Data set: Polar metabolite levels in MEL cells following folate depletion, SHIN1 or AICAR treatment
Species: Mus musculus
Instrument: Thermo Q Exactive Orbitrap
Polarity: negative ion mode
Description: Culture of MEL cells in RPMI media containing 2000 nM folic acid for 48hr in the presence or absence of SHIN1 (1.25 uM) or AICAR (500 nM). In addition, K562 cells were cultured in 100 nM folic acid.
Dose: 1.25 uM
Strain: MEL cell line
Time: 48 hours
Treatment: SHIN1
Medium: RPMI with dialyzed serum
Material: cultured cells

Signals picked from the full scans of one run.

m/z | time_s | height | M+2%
184.025 | 227 | 2.3e5 | -
115.076 | 227 | 1.4e5 | -
457.061 | 227 | 1.4e5 | -
159.066 | 227 | 1.0e5 | -
336.327 | 227 | 9.0e4 | -
168.050 | 227 | 6.2e4 | -
426.061 | 229 | 1.8e5 | -
271.045 | 229 | 8.8e4 | -
349.041 | 229 | 8.7e4 | -
372.057 | 229 | 7.3e4 | -
364.057 | 229 | 7.1e4 | -
94.993 | 229 | 6.0e4 | -
101.024 | 230 | 5.4e5 | -
313.067 | 230 | 2.7e5 | -
365.053 | 230 | 2.3e5 | -
73.029 | 230 | 1.8e5 | -
389.036 | 230 | 1.5e5 | -
320.062 | 230 | 1.1e5 | -
394.079 | 230 | 8.0e4 | -
127.040 | 230 | 6.1e4 | -
305.051 | 232 | 4.4e5 | -
289.020 | 232 | 4.1e5 | -
137.035 | 232 | 2.7e5 | -
284.041 | 232 | 2.4e5 | -
209.056 | 232 | 1.5e5 | -
241.046 | 232 | 1.4e5 | -
166.051 | 232 | 1.3e5 | -
347.051 | 232 | 1.0e5 | -
359.042 | 232 | 6.6e4 | -
193.061 | 233 | 3.6e5 | -
211.036 | 233 | 2.2e5 | -
237.049 | 233 | 1.9e5 | -
198.954 | 233 | 1.1e5 | -
204.051 | 236 | 3.0e5 | -
445.090 | 236 | 2.8e5 | -
226.047 | 236 | 2.3e5 | -
436.120 | 236 | 7.3e4 | -
346.041 | 236 | 7.0e4 | -
307.067 | 236 | 6.1e4 | -
186.040 | 238 | 4.0e5 | -
228.051 | 238 | 3.3e5 | -
289.056 | 238 | 2.3e5 | -
115.040 | 238 | 1.7e5 | -
281.077 | 238 | 1.6e5 | -
399.068 | 238 | 1.5e5 | -
289.067 | 238 | 1.4e5 | -
199.036 | 238 | 1.3e5 | -
152.035 | 238 | 1.2e5 | -
124.988 | 238 | 1.1e5 | -
269.077 | 238 | 9.6e4 | -
437.105 | 238 | 7.8e4 | -
288.035 | 238 | 7.3e4 | -
297.025 | 238 | 6.6e4 | -
183.077 | 238 | 6.6e4 | -
196.025 | 238 | 6.4e4 | -
329.062 | 238 | 6.3e4 | -
474.117 | 238 | 6.1e4 | -
287.040 | 239 | 8.8e5 | -
317.051 | 239 | 2.3e5 | -
255.062 | 239 | 1.6e5 | -
182.009 | 239 | 1.0e5 | -
342.046 | 239 | 7.0e4 | -
245.077 | 239 | 6.9e4 | -
370.063 | 239 | 6.3e4 | -
199.024 | 240 | 3.9e5 | -
210.040 | 240 | 2.4e5 | -
124.004 | 240 | 8.2e4 | -
258.025 | 240 | 6.0e4 | -
129.030 | 242 | 1.5e5 | -
155.035 | 242 | 8.4e4 | -
371.046 | 242 | 7.7e4 | -
213.088 | 242 | 7.0e4 | -
385.062 | 242 | 6.9e4 | -
112.004 | 243 | 6.2e5 | -
319.067 | 243 | 2.8e5 | -
413.084 | 243 | 1.8e5 | -
169.025 | 243 | 1.7e5 | -
227.067 | 243 | 9.5e4 | -
222.050 | 243 | 8.4e4 | -
201.088 | 243 | 6.5e4 | -
372.970 | 243 | 6.5e4 | -
133.050 | 245 | 1.3e5 | -
240.012 | 245 | 1.3e5 | -
289.101 | 245 | 6.4e4 | -
318.083 | 246 | 2.5e5 | -
351.057 | 246 | 2.2e5 | -
390.067 | 246 | 2.0e5 | -
396.078 | 246 | 8.3e4 | -
400.072 | 246 | 7.1e4 | -
287.004 | 248 | 8.1e5 | -
314.051 | 248 | 7.5e5 | -
100.040 | 248 | 6.9e5 | -
351.093 | 248 | 2.1e5 | -
113.035 | 248 | 2.0e5 | -
155.082 | 248 | 2.0e5 | -
394.062 | 248 | 1.6e5 | -
145.033 | 248 | 1.5e5 | -
236.004 | 248 | 1.4e5 | -
261.061 | 248 | 1.2e5 | -
344.062 | 248 | 9.2e4 | -
